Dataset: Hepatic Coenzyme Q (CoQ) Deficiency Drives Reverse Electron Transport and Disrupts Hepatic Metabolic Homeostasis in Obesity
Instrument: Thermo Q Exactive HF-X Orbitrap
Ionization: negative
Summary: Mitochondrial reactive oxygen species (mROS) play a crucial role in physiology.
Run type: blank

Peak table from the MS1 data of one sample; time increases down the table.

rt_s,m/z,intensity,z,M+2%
104,268.851,2.3e4,-,-
104,116.900,1.9e4,-,-
104,174.913,1.7e4,-,-
104,450.980,1.3e4,-,-
104,240.876,9.4e3,-,-
105,270.850,2.6e4,-,-
105,219.176,2.5e4,-,-
105,356.955,2.4e4,-,-
105,198.954,2.3e4,-,-
105,336.776,2.2e4,-,-
105,187.101,2.2e4,-,-
105,168.030,1.9e4,-,-
105,311.169,1.5e4,-,-
105,252.890,1.4e4,-,-
105,220.945,1.1e4,-,-
105,325.184,8.1e3,-,-
106,114.902,4.9e4,-,-
106,144.976,3.6e4,-,-
106,258.987,3.1e4,-,-
106,198.966,2.9e4,-,-
106,81.046,2.5e4,-,-
106,200.119,2.3e4,-,-
106,221.105,2.1e4,-,-
106,207.927,2.0e4,-,-
106,336.964,1.9e4,-,-
106,276.943,1.5e4,-,-
106,161.109,1.2e4,-,-
106,338.774,1.2e4,-,-
106,137.061,1.2e4,-,-
106,271.940,1.1e4,-,-
106,352.213,1.1e4,-,-
106,222.937,8.4e3,-,-
106,108.082,8.2e3,-,-
108,133.077,5.4e4,-,-
108,417.322,5.1e4,1,-
108,135.093,5.1e4,-,-
108,281.249,4.9e4,-,-
108,147.093,3.8e4,-,-
108,143.991,3.7e4,-,-
108,279.233,3.5e4,-,-
108,101.981,2.8e4,-,-
108,163.088,2.6e4,-,-
108,137.072,2.5e4,-,-
108,134.973,2.4e4,-,-
108,206.943,2.3e4,-,-
108,365.267,2.2e4,-,-
108,264.161,1.9e4,-,-
108,213.016,1.2e4,-,-
108,254.889,9.9e3,-,-
108,176.083,9.4e3,-,-
108,201.951,8.7e3,-,-
109,337.236,4.9e4,-,-
109,225.008,4.0e4,-,-
109,269.249,3.8e4,-,-
109,196.025,2.7e4,-,-
109,119.062,2.5e4,-,-
109,205.160,2.3e4,-,-
109,214.135,1.6e4,-,-
109,94.066,1.0e4,-,-
109,280.969,8.5e3,-,-
109,119.947,7.5e3,-,-
110,173.118,5.1e4,-,-
110,297.244,4.9e4,-,-
110,215.015,3.9e4,-,-
110,213.186,3.5e4,-,-
110,185.118,2.5e4,-,-
110,162.104,1.9e4,-,-
110,294.904,1.9e4,-,-
110,134.838,1.6e4,-,-
110,210.959,1.4e4,-,-
110,145.077,1.3e4,-,-
110,222.915,1.3e4,-,-
110,212.075,1.1e4,-,-
110,196.903,1.1e4,-,-
110,243.161,9.9e3,-,-
110,159.066,9.1e3,-,-
110,118.897,8.9e3,-,-
110,135.045,8.1e3,-,-
112,171.103,5.3e4,-,-
112,169.000,5.0e4,-,-
112,304.918,3.1e4,-,-
112,217.061,2.2e4,-,-
112,205.833,1.8e4,-,-
112,116.899,1.5e4,-,-
112,314.945,1.5e4,-,-
113,83.025,4.9e4,-,-
113,203.835,2.1e4,-,-
113,334.973,1.5e4,-,-
113,211.134,1.1e4,-,-
113,91.030,1.1e4,-,-
113,78.967,8.5e3,-,-
113,134.047,7.3e3,-,-
113,157.994,7.0e3,-,-
113,178.843,7.0e3,-,-
113,94.964,5.6e3,-,-
115,121.004,5.8e4,-,-
115,264.926,2.8e4,-,-
115,155.947,2.7e4,-,-
115,202.026,2.4e4,-,-
115,370.890,1.7e4,-,-
115,165.019,1.4e4,-,-
115,221.999,1.3e4,-,-
115,140.863,1.0e4,-,-
115,140.991,9.3e3,-,-
115,96.985,9.1e3,-,-
116,180.813,2.5e4,-,-
116,203.033,2.3e4,-,-
116,148.950,1.4e4,-,-
116,452.893,1.3e4,-,-
116,300.002,1.2e4,-,-
116,270.926,1.1e4,-,-
116,136.834,7.3e3,-,-
117,105.960,1.0e4,-,-
117,356.943,8.6e3,-,-
119,232.979,5.1e4,-,-
119,131.072,2.0e4,-,-
119,276.714,1.6e4,-,-
119,278.712,8.3e3,-,-
120,182.811,1.1e4,-,-
120,200.862,8.4e3,-,-
120,286.917,7.2e3,-,-
121,216.945,2.5e4,-,-
121,216.828,1.4e4,-,-
121,137.905,7.9e3,-,-
121,338.774,7.7e3,-,-
121,73.018,5.0e3,-,-
123,95.980,5.4e4,-,-
123,83.025,4.6e4,-,-
123,141.108,2.8e4,-,-
123,132.840,2.4e4,-,-
123,141.079,2.2e4,-,-
123,503.005,1.2e4,-,-
123,141.043,1.2e4,-,-
123,182.013,9.4e3,-,-
123,418.326,8.9e3,-,-
123,78.919,8.3e3,-,-
123,139.897,8.0e3,-,-
123,216.830,7.7e3,-,-
123,264.946,7.2e3,-,-
123,105.046,7.0e3,-,-
123,189.951,6.0e3,-,-
124,115.040,2.8e4,-,-
124,140.957,2.2e4,-,-
124,100.905,1.1e4,-,-
125,203.023,2.3e4,-,-
125,183.103,2.3e4,-,-
125,116.935,9.8e3,-,-
128,121.004,4.7e4,-,-
128,98.949,7.4e3,-,-
129,95.980,4.8e4,-,-
129,183.066,1.1e4,-,-
129,284.991,1.1e4,-,-
129,144.067,9.8e3,-,-
129,140.991,8.8e3,-,-
131,141.048,5.3e4,-,-
131,180.942,3.6e4,-,-
131,492.962,1.8e4,-,-
131,82.041,1.6e4,-,-
131,545.015,1.5e4,-,-
131,143.024,1.1e4,-,-
131,236.977,7.2e3,-,-
132,197.093,1.0e4,-,-
132,301.072,8.8e3,-,-
132,233.925,8.3e3,-,-
132,169.087,7.4e3,-,-
133,237.953,8.1e3,-,-
135,115.077,5.3e4,-,-
135,98.907,3.1e4,-,-
135,216.946,2.3e4,-,-
135,438.946,1.8e4,-,-
135,422.915,1.4e4,-,-
135,197.994,1.1e4,-,-
135,317.977,1.1e4,-,-
135,301.010,1.1e4,-,-
135,140.604,1.0e4,-,-
136,236.879,4.9e4,-,-
136,182.922,4.8e4,-,-
136,140.925,4.2e4,-,-
136,224.804,3.5e4,-,-
136,141.110,2.3e4,-,-
136,334.778,2.3e4,-,-
136,248.847,2.2e4,-,-
136,132.896,2.1e4,-,-
136,126.905,1.9e4,-,-
136,526.966,1.6e4,-,-
136,262.955,1.6e4,-,-
136,217.178,1.4e4,-,-
136,206.950,1.4e4,-,-
136,247.985,1.4e4,-,-
136,469.030,1.3e4,-,-
136,122.022,1.3e4,-,-
136,157.006,1.3e4,-,-
136,178.842,1.3e4,-,-
136,492.990,1.2e4,-,-
136,178.842,1.2e4,-,-
136,292.946,1.2e4,-,-
136,138.913,1.0e4,-,-
136,256.961,1.0e4,-,-
136,358.823,9.6e3,-,-
136,211.884,9.0e3,-,-
